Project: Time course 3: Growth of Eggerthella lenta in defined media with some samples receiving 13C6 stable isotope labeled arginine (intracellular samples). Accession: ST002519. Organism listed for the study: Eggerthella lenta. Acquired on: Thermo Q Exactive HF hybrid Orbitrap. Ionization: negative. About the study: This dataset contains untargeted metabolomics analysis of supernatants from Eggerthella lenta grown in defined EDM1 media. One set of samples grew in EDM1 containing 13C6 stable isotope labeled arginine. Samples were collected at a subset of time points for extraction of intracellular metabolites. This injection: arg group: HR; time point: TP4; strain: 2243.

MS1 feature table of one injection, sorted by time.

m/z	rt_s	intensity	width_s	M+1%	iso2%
372.8129	418	2.6e4	8	-	-
132.0125	418	1.8e5	9	5	5
286.8538	418	4.7e4	9	-	-
115.9158	418	2.8e4	3	-	-
288.8513	418	2.2e4	9	-	-
128.0717	418	1.6e4	10	-	-
456.7745	418	1.6e4	6	-	-
134.8947	419	8.7e4	3	-	-
364.8703	419	1.5e4	12	-	-
99.9259	420	1.9e5	7	-	-
442.8131	421	3.7e4	8	-	-
129.9629	421	3.1e4	4	-	-
284.8517	421	1.5e4	6	-	-
406.7692	421	1.4e4	9	-	-
132.8679	422	6.9e4	7	-	-
358.8517	422	5.1e4	11	-	-
215.9740	422	4.4e4	9	-	-
360.8515	422	2.5e4	6	-	-
98.9393	423	1.9e5	7	-	-
132.9235	423	1.1e5	8	-	-
200.8900	423	6.6e4	12	-	-
145.9498	423	6.0e4	9	-	-
134.8652	423	4.2e4	7	-	-
190.8612	423	2.1e4	15	-	-
368.8130	423	1.9e4	9	-	-
276.8902	423	1.9e4	6	-	-
196.9470	423	1.6e4	17	-	-
444.8129	423	1.4e4	7	-	-
328.8105	423	8.4e4	7	22	11
162.9399	423	2.3e4	8	-	-
245.8752	423	1.5e4	4	-	-
144.9179	425	2.3e4	6	-	-
100.9517	426	1.2e5	4	-	-
115.8964	426	1.0e5	7	-	-
100.9140	426	7.3e4	3	-	-
180.0667	426	3.9e4	3	-	-
217.8802	426	2.7e4	12	-	-
128.0380	426	1.5e4	4	-	-
144.9568	427	8.6e4	8	-	-
91.0203	427	4.0e4	11	-	-
228.0702	427	2.5e4	117	-	-
100.9291	427	2.2e4	12	-	-
144.9123	427	2.1e4	10	-	-
208.9349	427	1.8e4	4	-	-
213.0100	428	2.1e5	3	-	-
232.9315	428	2.1e5	5	14	-
186.0228	428	1.6e5	3	-	-
229.9373	428	1.2e5	4	-	-
236.9530	428	6.1e4	4	-	-
214.9352	428	5.9e4	4	-	-
94.9807	428	5.3e4	8	-	-
275.0101	428	5.3e4	4	-	-
105.9895	428	4.7e4	25	-	-
363.1075	428	4.5e4	3	-	-
317.0212	428	4.1e4	3	-	-
321.0155	428	3.8e4	3	-	-
406.1045	428	3.5e4	3	-	-
248.9868	428	3.0e4	3	-	-
165.0557	428	2.9e4	7	-	-
280.9086	428	2.9e4	11	-	-
360.0995	428	2.9e4	3	-	-
186.9340	428	2.7e4	4	-	-
183.9344	428	2.7e4	30	-	-
84.9387	428	2.6e4	6	-	-
265.9891	428	2.5e4	3	-	-
219.9502	428	2.4e4	8	-	-
241.0051	428	2.3e4	3	-	-
308.9983	428	2.2e4	3	-	-
265.9559	428	2.1e4	6	-	-
116.9334	428	2.1e4	8	-	-
184.8898	428	2.1e4	5	-	-
128.0629	428	1.9e4	19	-	-
255.9271	428	1.8e4	21	-	-
114.0197	428	1.7e4	22	-	-
134.9244	428	1.7e4	5	-	-
315.9383	428	1.7e4	6	-	-
158.9391	428	1.6e4	17	-	-
293.1762	428	1.5e4	6	-	-
102.0197	428	2.0e5	19	-	-
276.0180	428	2.0e5	5	16	29
118.9242	428	1.8e5	32	-	-
130.0510	428	1.8e5	24	-	-
100.9152	428	1.6e5	6	-	-
129.9364	428	1.4e5	21	-	-
233.9302	428	6.8e4	5	-	-
171.9470	428	6.0e4	5	-	-
129.0194	428	4.4e4	14	-	-
188.9419	428	3.9e4	5	-	-
190.8886	428	3.6e4	4	-	-
97.9314	428	3.0e4	31	-	-
180.9311	428	3.0e4	14	-	-
145.9308	428	2.7e4	6	-	-
116.9964	428	2.6e4	11	-	-
116.9323	428	2.5e4	5	-	-
359.9797	428	2.2e4	4	-	-
168.9811	428	2.1e4	19	-	-
156.0304	428	2.0e4	21	-	-
173.9218	428	1.7e4	17	-	-
158.0785	428	1.6e4	5	-	-
221.9031	428	1.6e4	5	-	-
187.0977	428	1.5e4	11	-	-
186.8882	428	1.5e4	10	-	-
108.9021	428	1.4e4	5	-	-
202.9291	429	5.8e4	21	-	-
274.8907	429	4.6e4	26	-	-
122.9756	429	3.4e4	7	-	-
272.8206	429	3.3e4	15	27	-
280.0137	429	1.6e4	6	-	-
248.9220	429	1.6e4	7	-	-
236.9295	429	1.6e4	31	-	-
116.8974	430	2.4e4	32	-	-
128.0089	430	1.8e4	29	-	-
145.8912	430	1.5e4	32	-	-
100.9532	432	1.1e5	5	-	-
300.8154	432	1.8e4	13	-	-
261.8926	432	1.7e4	7	-	-
112.0404	432	1.4e4	12	-	-
100.9157	432	1.3e5	3	-	-
328.8105	432	1.1e5	10	23	-
132.9002	432	8.6e4	30	-	-
221.8427	432	2.9e4	12	-	-
225.8975	432	2.4e4	23	-	-
261.8513	432	1.9e4	19	-	-
336.8593	432	1.8e4	10	-	-
331.9330	432	1.4e4	11	-	-
163.8975	433	1.9e5	13	-	-
119.9076	433	6.8e4	13	-	-
229.8744	433	3.8e4	13	-	-
317.8306	433	1.9e4	10	-	-
215.8688	433	1.5e4	17	-	-
388.8423	433	1.5e4	7	-	-
244.8489	434	9.3e4	10	-	-
155.8657	434	7.4e4	10	-	-
144.9169	434	5.8e4	8	-	-
259.8164	434	3.4e4	9	-	-
189.9318	434	2.8e4	19	-	-
207.9188	434	2.5e4	24	-	-
164.8976	434	2.5e4	12	-	-
172.8680	434	1.8e4	12	-	-
143.0543	434	1.7e4	12	-	-
170.8710	434	1.5e4	33	-	-
158.0785	434	1.4e4	3	-	-
115.8973	435	1.8e5	14	-	-
255.8224	435	1.0e5	10	-	-
294.8312	435	5.7e4	23	-	-
137.8919	435	5.5e4	30	-	-
325.8627	435	3.7e4	12	-	-
315.8337	435	3.1e4	10	-	-
363.9441	435	1.9e4	10	-	-
236.8175	435	1.9e4	7	-	-
403.8793	435	1.6e4	7	-	-
159.9392	435	1.6e4	27	-	-
170.8335	435	1.5e4	10	-	-
257.8194	435	1.1e5	10	-	-
265.8512	435	7.0e4	11	-	-
134.8655	435	6.3e4	9	-	-
165.8945	435	6.2e4	12	-	-
180.8997	435	5.5e4	19	-	-
267.8482	435	4.0e4	11	-	-
171.8315	435	3.1e4	6	-	-
83.9308	435	2.9e4	27	-	-
212.9110	435	2.9e4	26	-	-
335.9125	435	2.9e4	9	-	-
338.8595	435	2.6e4	11	-	-
130.9365	435	2.3e4	17	-	-
140.9862	435	2.1e4	25	-	-
386.8419	435	1.9e4	11	-	-
218.8537	435	1.9e4	23	-	-
307.8564	435	1.9e4	9	-	-
101.9415	435	1.8e4	27	-	-
202.8577	435	1.7e4	14	-	-
126.8811	435	1.6e4	10	-	-
166.8946	435	1.4e4	7	-	-
98.9069	435	1.4e4	22	-	-
192.9289	436	1.1e5	12	-	-
144.9302	436	6.1e4	19	-	-
199.8512	436	6.0e4	23	-	-
201.8592	436	5.7e4	22	-	-
192.9003	436	3.0e4	9	-	-
118.9327	436	2.7e4	16	-	-
116.9435	436	2.3e4	28	-	-
206.9060	436	2.0e4	26	-	-
154.8689	436	1.8e4	6	-	-
336.8915	436	1.7e4	10	-	-
263.8898	436	1.6e4	7	-	-
242.8546	436	1.6e4	19	-	-
197.8081	436	1.5e4	7	-	-
123.9021	436	1.4e4	6	-	-
194.9243	437	4.0e4	13	-	-
135.8948	437	1.7e5	30	-	-
153.8686	437	1.4e5	9	-	-
216.8539	437	1.3e5	24	-	-
161.9137	437	9.8e4	23	-	-
132.8679	437	9.3e4	9	-	-
167.8368	437	6.2e4	7	-	-
234.8200	437	6.0e4	7	-	-
169.8340	437	5.8e4	7	-	-
116.9527	437	5.7e4	15	-	-
219.8456	437	3.7e4	24	-	-
198.8646	437	3.6e4	11	-	-
148.9188	437	3.6e4	21	-	-
90.9337	437	3.5e4	9	-	-
311.8338	437	3.4e4	7	-	-
196.8949	437	3.3e4	13	-	-
217.8541	437	3.1e4	26	-	-
188.9333	437	3.0e4	31	-	-
313.8369	437	2.9e4	8	-	-
372.8086	437	2.3e4	8	-	-
101.9374	437	2.1e4	5	-	-
157.8629	437	2.1e4	8	-	-
327.8598	437	1.7e4	7	-	-
277.8770	439	2.3e4	23	-	-
135.9025	439	2.2e4	17	-	-
158.0199	439	1.4e4	3	-	-
156.0132	440	7.4e4	4	-	-
157.0167	440	5.9e4	4	-	-
112.0235	440	4.8e4	4	-	-
155.0100	440	2.8e4	3	-	-
195.9139	440	2.1e4	17	-	-
216.8769	440	2.0e4	20	-	-
121.9047	440	1.9e4	17	-	-
128.0377	440	1.6e4	5	-	-
281.9502	440	1.6e4	27	-	-
100.6487	440	1.4e4	18	-	-
114.9341	441	2.0e5	31	5	10
177.9032	441	1.7e5	30	-	-
273.8913	441	1.6e5	17	-	-
232.9314	441	1.5e5	4	-	-
230.9665	441	1.1e5	3	-	-
96.9697	441	1.0e5	29	-	-
143.9157	441	6.8e4	23	-	-
157.9314	441	6.5e4	10	-	-
229.9374	441	6.2e4	5	-	-
160.9355	441	5.4e4	17	-	-
292.9666	441	4.7e4	5	-	-
192.9115	441	4.5e4	25	-	-
295.9749	441	3.9e4	5	-	-
128.9286	441	3.6e4	7	-	-
133.9237	441	3.5e4	12	-	-
248.9221	441	2.5e4	5	-	-
361.9620	441	2.4e4	3	-	-
203.9791	441	2.3e4	3	-	-
275.8881	441	2.3e4	19	-	-
188.8877	441	2.1e4	7	-	-
186.9340	441	2.0e4	4	-	-
297.9703	441	1.9e4	6	-	-
293.9744	441	1.7e5	4	-	-
148.0438	441	9.8e4	4	-	-
247.9694	441	5.0e4	3	-	-
259.9870	441	3.0e4	3	-	-
240.8711	441	3.0e4	18	-	-
338.9720	441	2.8e4	3	-	-
283.9457	441	2.3e4	3	-	-
184.8899	441	1.7e4	10	-	-
160.0616	442	1.7e5	4	-	-
130.0510	443	1.7e5	17	-	-
215.8769	443	9.8e4	28	-	-
115.9160	443	7.1e4	12	-	-
255.8223	443	6.5e4	9	-	-
214.8799	443	4.9e4	27	-	-
171.9107	443	4.0e4	18	-	-
95.9762	443	3.3e4	50	-	-
119.9243	443	2.6e4	19	-	-
115.5701	443	2.0e4	23	-	-
237.8714	443	1.8e4	22	-	-
116.2730	443	1.8e4	14	-	-
130.9291	443	1.7e4	22	-	-
200.8513	443	1.6e4	24	-	-
173.9307	443	1.6e4	4	-	-
145.4160	443	1.5e4	4	-	-
201.9578	443	1.4e4	38	-	-
257.8194	444	6.2e4	11	-	-
284.8415	444	1.6e4	26	-	-
211.8856	444	1.5e4	25	-	-
100.9355	445	1.6e5	4	-	-
144.9276	445	1.3e5	3	-	-
116.9051	445	6.0e4	21	-	-
133.0667	445	5.8e4	47	-	-
144.9312	445	5.5e4	3	-	-
174.8872	445	1.8e4	27	-	-
172.8680	445	1.5e4	4	-	-
386.8418	446	1.4e4	12	-	-
340.7965	446	1.8e4	19	-	-
262.9121	446	1.7e4	13	-	-
234.8200	447	3.8e4	10	-	-
118.9327	447	3.8e4	6	-	-
144.9342	447	1.8e4	24	-	-
295.8314	447	1.8e4	24	-	-
214.8595	447	1.6e4	19	-	-
164.0354	447	1.5e4	27	-	-
115.9442	448	1.8e5	5	9	-
285.9088	448	1.4e5	14	7	-
223.9087	448	1.3e5	31	-	-
335.8914	448	1.3e5	14	-	-
118.9269	448	1.2e5	31	-	-
115.9253	448	9.1e4	15	-	-
100.9375	448	6.6e4	8	-	-
132.8679	448	6.4e4	12	-	-
260.9164	448	3.7e4	11	-	-
167.8367	448	3.7e4	10	-	-
115.9288	448	3.2e4	6	-	-
311.8338	448	3.1e4	11	-	-
178.9033	448	2.9e4	27	-	-
100.9398	448	2.7e4	11	-	-
224.9088	448	2.7e4	28	-	-
245.8491	448	2.5e4	11	-	-
134.9228	448	2.3e4	29	-	-
138.8901	448	2.0e4	9	-	-
242.8732	448	1.4e4	14	-	-
115.8986	448	1.7e5	6	-	-
100.9157	448	1.2e5	6	-	-
100.9530	448	9.2e4	5	-	-
144.8925	448	8.8e4	3	-	-
116.9059	448	5.7e4	6	-	-
116.9527	448	4.3e4	6	-	-
201.9062	448	3.8e4	13	-	-
169.8341	448	3.5e4	10	-	-
256.8466	448	3.1e4	14	-	-
238.8703	448	2.3e4	17	-	-
312.8365	449	1.4e5	13	22	10
100.9354	449	1.3e5	6	12	-
275.8800	449	5.5e4	26	-	-
100.9377	449	5.4e4	17	-	-
142.9818	449	3.2e4	23	-	-
128.0377	449	2.2e4	9	-	-
182.8966	449	2.2e4	16	-	-
128.0084	449	1.9e4	24	-	-
236.8705	449	1.7e4	15	-	-
375.8783	449	1.5e4	13	-	-
309.8571	449	1.4e4	5	-	-
239.9032	450	1.0e5	13	-	-
403.8789	450	3.4e4	11	-	-
118.9326	450	3.0e4	3	-	-
174.9562	450	2.4e4	24	-	-
379.8215	450	1.8e4	10	-	-
119.9470	450	3.2e4	13	-	-
289.8858	450	2.6e4	12	-	-
100.9413	450	1.7e4	5	-	-
257.9137	450	1.6e4	6	-	-
176.8954	450	1.5e4	12	-	-
236.8172	450	1.4e4	8	-	-
229.9012	452	4.1e4	13	-	-
144.9183	452	3.3e4	6	-	-
136.8629	452	2.9e4	10	-	-
171.8315	452	2.1e4	9	-	-
194.8555	452	1.6e4	13	-	-
184.9160	452	6.1e4	27	-	-
144.9171	452	4.6e4	13	-	-
196.9032	452	3.6e4	22	-	-
102.9488	452	3.5e4	35	-	-
353.8964	452	3.2e4	11	-	-
118.9327	452	2.6e4	5	-	-
234.8725	452	2.1e4	25	-	-
299.9192	452	1.9e4	8	-	-
310.8423	452	1.8e4	12	-	-
195.9140	452	1.7e4	3	-	-
144.9122	452	1.5e4	10	-	-
98.9069	452	1.4e4	16	-	-
164.9571	453	4.1e4	18	-	-
336.8915	453	1.9e4	12	-	-
170.8334	453	1.4e4	10	-	-
195.9059	454	1.2e5	31	-	-
258.9161	454	6.6e4	15	-	-
104.9539	454	2.1e4	23	-	-
328.9042	454	2.0e4	13	-	-
98.9720	455	2.7e4	13	-	-
371.9015	455	1.7e4	10	-	-
208.9349	455	1.5e4	4	-	-
129.9758	455	1.8e5	6	-	-
172.9580	455	9.6e4	3	-	-
326.9036	455	6.4e4	8	-	-
218.9635	455	4.8e4	3	-	-
332.9222	455	2.3e4	5	-	-
252.9037	455	2.3e4	10	-	-
400.9095	455	2.3e4	4	-	-
264.9346	455	2.0e4	5	-	-
197.9633	455	1.8e4	5	-	-
238.9320	455	1.6e4	5	-	-
254.9268	455	1.4e4	4	-	-
278.0260	456	2.0e4	10	-	-
117.0144	456	1.5e4	10	-	-
118.0227	457	8.3e4	19	-	-
146.0459	457	4.9e4	39	-	-
131.0350	457	3.1e4	23	-	-
130.0509	457	1.6e5	3	-	-
115.9438	457	1.3e5	6	-	-
115.8990	457	1.2e5	6	-	-
100.9160	457	6.4e4	7	-	-
144.8931	457	6.1e4	7	-	-
248.0542	457	5.5e4	5	-	-
316.0415	457	4.4e4	5	-	-
249.9641	457	3.9e4	10	-	-
117.0435	457	2.9e4	3	-	-
116.9973	457	2.4e4	7	-	-
306.9194	457	2.2e4	5	-	-
128.0101	457	1.9e4	7	-	-
520.0044	457	1.7e4	9	-	-
384.0294	457	1.4e4	9	-	-
452.0169	458	1.6e4	7	-	-
656.8863	459	1.9e5	5	14	-
